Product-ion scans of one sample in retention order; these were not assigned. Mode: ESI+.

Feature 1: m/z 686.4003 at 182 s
vs > 70 %: 686.3999 | m 10–30 %: 229.1343 428.2075 573.3134 669.3730 | w ≤ 10 %: 120.0464 157.0798 169.0812 195.0882 197.0793 226.0974 269.0898 278.1336 323.1586 331.1483 380.1619 397.1564 413.2223 429.2090 556.2876 574.3141 670.3772

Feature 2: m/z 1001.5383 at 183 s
vs > 70 %: 581.3629 1001.5388 | s 30–70 %: 292.1141 310.1985 421.1650 582.3666 617.2922 730.3809 787.4030 | m 10–30 %: 136.0444 169.1066 197.1054 215.1160 341.1710 367.2263 385.2361 680.3962 702.3855 710.4099 731.3818 779.4714 788.4068

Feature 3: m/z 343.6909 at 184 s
vs > 70 %: 214.1077 | s 30–70 %: 70.0210 169.0810 197.0793 229.1337 | m 10–30 %: 112.0511 120.0461 127.0534 155.0524 157.0797 186.1096 217.1115 311.1690 | w ≤ 10 %: 140.0510 142.0665 154.0681 170.0835 183.1228 215.1104 274.1389 294.1408 310.1848

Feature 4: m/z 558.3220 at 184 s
vs > 70 %: 360.1810 | s 30–70 %: 136.0438 217.1116 235.1238 263.1216 337.2116 | m 10–30 %: 70.0212 155.0524 244.1463 245.1093 264.1246 361.1838 365.2079 | w ≤ 10 %: 120.0462 183.1238 218.1149 236.1272 252.1165 338.2142 366.2119 426.7445 511.3192

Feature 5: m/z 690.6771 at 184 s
vs > 70 %: 428.2066 | s 30–70 %: 331.1488 687.4026 | m 10–30 %: 120.0463 195.0881 212.1171 226.0976 269.0894 278.1334 296.1454 323.1577 380.1613 395.2207 397.1562 429.2095 485.2354 673.3439 682.3516 682.8535 688.4050 | w ≤ 10 %: 363.1663 364.1758

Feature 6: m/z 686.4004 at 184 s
vs > 70 %: 686.4004 | m 10–30 %: 120.0462 229.1343 269.0893 331.1479 428.2071 573.3136 669.3734 | w ≤ 10 %: 169.0809 195.0891 197.0792 226.0975 235.0993 278.1336 296.1454 323.1574 363.1671 364.1762 380.1623 397.1564 413.2200 670.3787

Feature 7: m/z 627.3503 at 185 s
vs > 70 %: 229.1339 383.2192 | s 30–70 %: 155.0524 286.1604 | m 10–30 %: 217.1115 230.1376 245.1089 384.2219 530.2957 627.3504 | w ≤ 10 %: 70.0207 120.0462 127.0537 183.1240 218.1150 252.1163 270.1291 287.1632 337.2114 365.2056 399.1930 624.0342

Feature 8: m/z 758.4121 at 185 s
vs > 70 %: 344.1700 | s 30–70 %: 227.0819 | m 10–30 %: 199.0841 217.1118 245.1086 268.1483 345.1733 588.3010 589.3027 | w ≤ 10 %: 70.0209 171.0856 218.1153 228.0851 229.0975 247.1101 326.1582 387.2301 415.2257 471.2186 491.2459 590.3046 758.4108

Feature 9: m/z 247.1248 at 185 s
vs > 70 %: 120.0463 | s 30–70 %: 174.1011 | m 10–30 %: 103.0168 112.9990 | w ≤ 10 %: 72.0372 84.9985 91.0147 100.0378 105.0326 117.0350 118.0309 119.0388 121.0499 129.0368 130.0325 132.0475 142.0466 156.0597 157.0718 175.1042 202.0982 219.1272

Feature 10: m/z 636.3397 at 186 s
vs > 70 %: 233.1082 | s 30–70 %: 261.1053 | m 10–30 %: 116.0355 120.0463 136.0437 233.1445 234.1110 261.1414 262.1085 279.1175 376.1762 | w ≤ 10 %: 70.0209 86.0559 183.1236 211.1213 234.1474 262.1434 280.1203 358.2011 377.1793

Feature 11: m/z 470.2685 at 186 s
vs > 70 %: 229.1339 | m 10–30 %: 70.0211 155.0525 217.1114 230.1375 | w ≤ 10 %: 120.0460 127.0535 183.1241 245.1092 247.1257 254.1338 313.6782 342.1906 342.6927 376.2103 382.2459 390.7198 393.2151 410.2427 411.2462 439.2698 467.2669

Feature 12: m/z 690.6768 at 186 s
vs > 70 %: 428.2065 | s 30–70 %: 331.1490 364.1756 | m 10–30 %: 120.0463 195.0889 199.0840 212.1181 226.0978 269.0905 278.1336 296.1458 323.1585 365.1783 380.1609 395.2199 397.1555 429.2083 673.3438 682.3513 682.8510 687.4018 688.4022

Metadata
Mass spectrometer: impact HD
Preparation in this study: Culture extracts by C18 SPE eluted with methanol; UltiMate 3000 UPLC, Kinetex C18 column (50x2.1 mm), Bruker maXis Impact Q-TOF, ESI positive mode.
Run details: run type: medium control; medium: BHI; material: bacterial culture extract; time: 96 h
Dataset: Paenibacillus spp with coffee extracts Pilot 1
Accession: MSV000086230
